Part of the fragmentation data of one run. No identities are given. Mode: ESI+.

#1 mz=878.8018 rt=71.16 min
strong (>30%): 578.763 578.075 579.454 604.677 605.557
medium (5-30%): 603.775 860.896 861.842
weak (<5%): 580.456 606.555 550.709 549.685

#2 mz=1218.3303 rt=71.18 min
strong (>30%): 609.754 610.600 608.933

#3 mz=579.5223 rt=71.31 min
strong (>30%): 265.300 266.271 239.280
medium (5-30%): 248.262 247.300 322.341 314.330 321.345 313.334 267.255 135.109 137.108 123.123 151.143 149.123 165.161 221.253 121.102 136.126 163.167
weak (<5%): 150.116 166.174

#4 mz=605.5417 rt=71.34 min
strong (>30%): 265.220 266.197
medium (5-30%): 247.198 321.280 530.547 322.274 267.201 248.209 340.287 339.284 135.030 149.047 531.543 151.056 293.247 341.265 165.087
weak (<5%): 548.621 163.057 323.270 137.023 249.215

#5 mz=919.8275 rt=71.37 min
strong (>30%): 577.626 902.013 859.966 603.726
medium (5-30%): 863.936 902.989 861.242 901.262 663.796 637.639 635.672 649.661 599.654 590.798 578.622 605.767 588.838 884.868 636.655 883.750 596.608 560.636

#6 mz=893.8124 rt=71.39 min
strong (>30%): 593.662 875.793 594.620 564.641 592.705 565.601 876.903 605.714 606.691 563.703 611.640 311.312
medium (5-30%): 577.660 555.670 312.189 604.659 637.634 833.600 609.677 610.688 603.954 651.684

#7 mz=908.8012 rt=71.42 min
strong (>30%): 908.811 625.621 563.624 626.599
medium (5-30%): 891.865 651.635 609.622 603.639 627.605 623.594
weak (<5%): 624.883 604.647 599.610 597.643 649.695 635.596 311.245 653.736 628.606 652.695 891.228 600.613

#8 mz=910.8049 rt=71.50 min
strong (>30%): 564.616 893.880 565.612 626.602 627.616 653.626 563.616
medium (5-30%): 652.611 625.579 893.038 611.592 610.647 651.605 628.604 624.626 629.686 654.570 579.623 891.946
weak (<5%): 605.766 637.672 313.373

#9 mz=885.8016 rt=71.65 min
strong (>30%): 868.825 538.574
medium (5-30%): 537.594 612.598 611.606 867.842 626.597 601.554
weak (<5%): 629.598 628.607 564.616 625.600 603.587 579.693 536.641 313.237 563.592

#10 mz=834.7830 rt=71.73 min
strong (>30%): 184.073
medium (5-30%): 185.076 186.077
weak (<5%): 563.498 125.000

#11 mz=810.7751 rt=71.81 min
strong (>30%): 537.530 565.550 536.543 793.763 564.650
medium (5-30%): 551.509 792.998 538.511 539.625 511.486 510.573 535.522 751.578 523.494 509.574 550.606 524.526 563.594
weak (<5%): 525.576 752.739 791.787 184.037

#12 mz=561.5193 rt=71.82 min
strong (>30%): 307.313 289.299 543.649
medium (5-30%): 135.036 163.092 177.121 123.030 137.066 149.101 191.145 205.142 121.049 237.235 165.140 219.257 305.352 151.154 179.171 233.164 279.263 261.282 263.264

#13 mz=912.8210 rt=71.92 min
strong (>30%): 628.668 629.631 627.644 895.921 895.000 655.725 601.699
medium (5-30%): 626.649 630.626 600.602 287.218 654.735 565.711 608.732 607.700 564.662 656.691 852.765 580.716 288.345 579.688 613.653

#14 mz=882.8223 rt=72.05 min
strong (>30%): 184.073
medium (5-30%): 579.529 599.498 313.252 580.531 577.520 605.546 582.545 608.557 609.569 581.534 627.527 314.254 601.513 857.429 95.085 201.164 604.906 733.034 401.854 192.792 285.889

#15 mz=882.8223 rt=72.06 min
strong (>30%): 599.603 580.647 581.647 627.651 579.659 601.645 582.657 608.670 607.682 609.681 583.658
medium (5-30%): 578.661 577.646 606.652 552.645 865.918 605.669 551.648 865.046 626.656
weak (<5%): 553.640 573.673

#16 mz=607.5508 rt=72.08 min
strong (>30%): 265.269 266.272 267.247 268.253
medium (5-30%): 532.627 247.251 322.307 590.781 248.255 294.307 342.349 321.317 341.344 293.313 135.074 151.092 137.144 249.270 149.097 239.233 250.249 356.430

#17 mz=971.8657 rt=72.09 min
strong (>30%): 954.943 954.005
medium (5-30%): 911.853 643.628 683.745 622.649 701.602 641.565 668.821 687.622 937.055 689.445 729.763 655.707 669.680 714.980 913.893 912.736 716.094 621.630 656.870 731.784

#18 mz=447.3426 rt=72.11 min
strong (>30%): 289.076 141.057 307.185
medium (5-30%): 85.063 99.058 148.951 429.428

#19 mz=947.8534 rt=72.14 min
strong (>30%): 605.691 930.019 930.905 663.743 887.954 619.726 603.622 647.770 618.756 648.784 617.692 664.661
medium (5-30%): 665.729 677.786 929.164 646.719 890.054 604.618 678.681 579.630 889.150 627.445

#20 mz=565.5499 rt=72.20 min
strong (>30%): 281.263 309.291 547.571 297.367 239.189 169.074 253.298 291.331 155.128
medium (5-30%): 548.545 225.251 263.264 325.404 183.125 141.043 197.163 123.064 505.291 282.320 113.086 127.017 327.373

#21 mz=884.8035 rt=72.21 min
strong (>30%): 627.613 599.592
medium (5-30%): 601.607 600.593 628.605 867.889 602.592 268.254
weak (<5%): 866.933 183.992 341.366

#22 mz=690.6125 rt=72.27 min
strong (>30%): 184.072
medium (5-30%): 313.978 319.204 109.100 666.718 443.209 613.851 133.834 394.257 316.354 113.005 93.884 288.270 107.071 107.868 189.141 575.073

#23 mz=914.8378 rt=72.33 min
strong (>30%): 897.887
medium (5-30%): 566.646 567.640 565.647 897.098 613.624 641.660 640.670 612.619
weak (<5%): 564.659 655.647 629.639 627.653 654.665 898.656 895.976 630.626 626.589 611.653 615.625

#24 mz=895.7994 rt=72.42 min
strong (>30%): 565.570
medium (5-30%): 611.564 639.598 313.206 653.570 655.572 625.527 627.542 877.784 593.587
weak (<5%): 594.578 369.264 295.202 592.609 595.618 607.603 608.619 621.652 591.618

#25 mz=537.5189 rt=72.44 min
strong (>30%): 281.244 297.273 225.193 263.332
medium (5-30%): 141.101 155.165 169.184 127.056 239.258 113.146 183.199 99.072 123.079 253.308 519.500 137.076
weak (<5%): 151.158 520.430 269.327 197.241 125.077 165.208

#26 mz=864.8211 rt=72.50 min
strong (>30%): 591.640 847.893 565.580 564.640 590.644 563.616
medium (5-30%): 579.628 847.159 577.622 578.557 589.618 605.689 592.734
weak (<5%): 593.721 551.640 604.697 536.552 537.794 618.660 846.045 566.660 538.634

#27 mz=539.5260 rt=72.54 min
strong (>30%): 301.334 300.354
weak (<5%): 521.527 451.720 281.276

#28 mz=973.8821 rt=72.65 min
strong (>30%): 955.922 645.675 956.959 913.907
medium (5-30%): 635.687 703.668 686.749 671.784 691.721 674.685 672.724 915.951 643.685 939.133 656.807 717.723 605.586 647.811 641.712 719.792 938.054 311.208

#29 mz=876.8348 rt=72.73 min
strong (>30%): 577.561 603.573
medium (5-30%): 859.824 575.534 605.595
weak (<5%): 563.555 579.560 859.101 549.549 591.579

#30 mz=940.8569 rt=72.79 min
strong (>30%): 653.534 95.085 655.546 657.577 635.586 109.101 591.552 883.809 187.166 97.101 921.872 836.124 96.124 153.815 249.279 904.481 578.340 94.902 497.270

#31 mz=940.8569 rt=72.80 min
strong (>30%): 923.952 591.651
medium (5-30%): 594.684 595.669 641.649 593.754 923.292 655.672 653.654 667.696
weak (<5%): 563.596 613.588 639.653 683.672 681.674 654.661

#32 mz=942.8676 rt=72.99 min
strong (>30%): 925.932 594.681
medium (5-30%): 595.655 593.691 925.235 641.672 640.677 669.713
weak (<5%): 668.700 655.679 924.141 620.707 613.620 643.757 654.629 592.692 621.684 639.673

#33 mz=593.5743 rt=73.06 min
strong (>30%): 309.293 308.264 310.266 253.204 290.253 307.264 291.260 336.377 169.121 324.349 292.301
medium (5-30%): 183.088 254.315 154.997 325.336 575.523 141.019 197.204 113.027 337.397 335.337 281.326

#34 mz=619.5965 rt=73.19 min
strong (>30%): 601.473 363.351 345.331 391.459
medium (5-30%): 602.528 559.323 265.274 335.377 281.351 337.368 373.332 352.364

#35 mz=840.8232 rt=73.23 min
strong (>30%): 822.842 823.743
medium (5-30%): 782.601 781.715 588.707 780.735 783.602 585.675 798.891 567.590 655.549 566.613 587.764 553.475 767.408 812.978 804.666 822.062 559.482 763.587 805.959 560.680

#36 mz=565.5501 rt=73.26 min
strong (>30%): 309.300 547.452 281.318 253.217 548.492 291.294 297.288
medium (5-30%): 169.149 183.145 141.053 197.148 155.087 325.400 127.025 211.178 225.172 239.228 123.043 505.472 308.331 137.103 310.334

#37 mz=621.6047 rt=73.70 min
strong (>30%): 364.352 365.362 603.549 392.479 347.341 346.349 337.411 309.347 345.360 197.103 338.357 169.062 183.197 391.469 374.421 239.207
medium (5-30%): 211.203 155.063 141.001 320.329 253.186 297.342

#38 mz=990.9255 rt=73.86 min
strong (>30%): 691.700 690.750 604.618 605.610 689.754
medium (5-30%): 973.947 603.630 688.741 717.724 606.606 578.608 607.622 716.739 693.721 719.758 577.588 579.600 663.690 692.677
weak (<5%): 718.744 576.604 662.673

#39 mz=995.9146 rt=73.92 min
strong (>30%): 980.050 647.704 979.085
medium (5-30%): 650.794 651.771 911.905 723.701 938.926 649.763 627.647 937.080 713.693 695.629 628.713
weak (<5%): 629.691 479.571 739.725 978.365 738.758 712.750 714.594 961.047

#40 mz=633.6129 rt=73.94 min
strong (>30%): 377.382 615.595
medium (5-30%): 573.561 265.271 321.397 405.458 351.391 616.576 293.274 559.541 239.244 349.351 297.363 597.573 295.329 135.080 165.181 233.200 137.066 571.582 151.030 261.229

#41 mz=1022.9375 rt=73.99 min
strong (>30%): 1005.968 675.709
medium (5-30%): 1005.147 677.790 937.870 676.777 721.734 639.711 653.667 749.805
weak (<5%): 723.797 611.698 673.715 647.688 655.647

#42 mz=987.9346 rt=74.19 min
strong (>30%): 970.047 688.734 970.923 604.647 687.774 686.781 927.981
medium (5-30%): 603.783 952.067 953.025 943.933 690.776 689.626 685.744 578.640 929.909 917.064 660.906 893.964 716.739 606.513 674.161

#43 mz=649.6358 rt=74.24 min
strong (>30%): 392.449 631.624 593.458 374.459 391.467
medium (5-30%): 211.184 632.689 589.515 253.245 297.316 239.214 575.317 373.430 225.197 183.222 169.065 155.192 537.473 591.483 197.226 613.643 281.333

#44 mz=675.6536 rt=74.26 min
strong (>30%): 307.269 657.723 391.426 392.456 393.457 373.432
medium (5-30%): 374.433 375.429 419.490 658.617 615.639 265.312 323.333 657.060 616.778 617.631 261.306 183.214 195.188 225.241 239.282 179.114

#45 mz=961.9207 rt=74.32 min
strong (>30%): 688.774 944.983 662.748 687.779 661.770
medium (5-30%): 578.635 648.804 577.605 674.745 944.029 634.738 660.706 647.737 592.771 673.829 927.098 659.805 606.747 604.742 676.787 605.880 591.840

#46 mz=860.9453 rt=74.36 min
strong (>30%): 843.877
medium (5-30%): 842.903 183.986 185.065
weak (<5%): 561.510 575.548 800.785 801.692 605.477 183.083 478.566 370.444 589.662 211.095 604.578 824.852 225.042 675.710 825.940 802.806

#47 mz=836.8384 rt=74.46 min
strong (>30%): 184.073
medium (5-30%): 563.500 537.484 577.520 565.506 425.698
weak (<5%): 127.991 216.829 591.047

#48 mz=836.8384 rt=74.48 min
strong (>30%): 507.610 367.376 535.652 479.545 563.622 339.318
medium (5-30%): 521.634 395.446 423.456 777.719 565.680 819.821 537.661 493.662 818.770 551.565 577.650 778.803 549.662 591.503 651.608 776.808

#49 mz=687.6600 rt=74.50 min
strong (>30%): 669.672 405.443 670.592
medium (5-30%): 391.478 627.697 373.443 629.661 651.922 431.233 671.512 524.755 599.584 613.699 652.733 430.333 432.196 628.676 265.315 427.448 573.793 419.494
weak (<5%): 433.312

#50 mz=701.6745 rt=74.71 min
strong (>30%): 391.422 419.447 401.459 373.387 683.681
medium (5-30%): 684.616 307.271 363.415 247.278 289.308 643.579 205.109 261.263 149.078 233.135 641.701 219.195 275.261 317.388 177.131 279.235 323.259

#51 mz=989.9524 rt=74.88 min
strong (>30%): 989.964 690.873
medium (5-30%): 971.954 688.750 689.847 606.687 973.031 603.685 578.626 604.692 605.718 716.921 930.276 929.484 687.897 662.835 718.864 955.178
weak (<5%): 927.322 981.517 915.755 931.946

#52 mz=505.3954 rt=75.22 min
strong (>30%): 487.370
medium (5-30%): 488.310 496.981 445.359 447.231 443.406 461.516 463.343 469.433 417.457
weak (<5%): 459.468 429.337 411.296 460.745 478.268 287.081 420.482 470.377 379.281 391.184 446.315 489.183

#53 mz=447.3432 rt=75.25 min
strong (>30%): 289.061 141.016 307.129
medium (5-30%): 85.038 99.014 148.922 429.355
weak (<5%): 287.737

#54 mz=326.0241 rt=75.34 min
strong (>30%): 266.988 224.978 266.005
medium (5-30%): 223.977 222.993
weak (<5%): 248.972

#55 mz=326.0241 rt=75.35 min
strong (>30%): 266.007 308.234 307.267 267.029
medium (5-30%): 309.261 265.041 268.213 284.279 290.199 283.220 289.307 193.111 280.280
weak (<5%): 137.060 263.238 269.194 212.105 181.183 251.186 238.175 162.963 124.885

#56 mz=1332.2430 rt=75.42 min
strong (>30%): 1315.353
medium (5-30%): 1314.390 1272.340 477.659 1097.206 695.959 1258.421 1248.029 571.668
weak (<5%): 1023.128 818.993 1273.160 749.985 1271.398 873.010 699.049 681.884 824.795 565.708 1049.319 955.165 1122.087

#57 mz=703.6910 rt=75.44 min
strong (>30%): 183.986 685.578 686.542 364.295 365.330
medium (5-30%): 643.570 340.306 391.420 375.315 339.310 307.216 615.625 644.540 335.362 605.585 645.569 629.687 667.676 646.555 695.148 419.466 289.280

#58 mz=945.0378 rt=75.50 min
strong (>30%): 927.940
medium (5-30%): 926.836 782.711 885.737 884.860 783.699
weak (<5%): 909.592 887.115 925.770 225.190 645.687 900.517 860.109 688.760 902.120 928.915 884.173

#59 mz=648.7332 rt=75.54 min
strong (>30%): 631.578

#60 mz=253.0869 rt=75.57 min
strong (>30%): 211.023 235.281 193.016 195.041
medium (5-30%): 196.236 236.196 207.163 59.076 217.208 138.100 169.067 123.134 178.200
weak (<5%): 179.132 194.060 197.080 137.114 151.122 139.083 165.102 234.292 113.064

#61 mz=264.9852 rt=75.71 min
strong (>30%): 222.976 264.985 223.977
medium (5-30%): 221.992 247.241 224.978 247.971
weak (<5%): 251.982 241.987 95.085 97.100 135.116 109.101 149.132 121.101

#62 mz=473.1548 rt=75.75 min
strong (>30%): 237.039 417.286
medium (5-30%): 455.377 194.984 413.360 415.256 456.323 454.385
weak (<5%): 399.391 429.411 385.284 361.250 175.101 388.358 255.143 397.398

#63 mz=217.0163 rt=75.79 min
strong (>30%): 157.079 199.200 173.076
medium (5-30%): 155.005 175.154 200.146 114.105 114.992 158.068 161.136
weak (<5%): 143.085 156.168 111.103 189.154 171.203 129.099 176.023

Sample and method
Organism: Homo sapiens
Mass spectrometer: LTQ Orbitrap Velos
Treatment: icMERS-CoV infection
Time: 3 hours
Method: lipidomics, positive mode
Material: Calu-3 2B4 cells
Dataset: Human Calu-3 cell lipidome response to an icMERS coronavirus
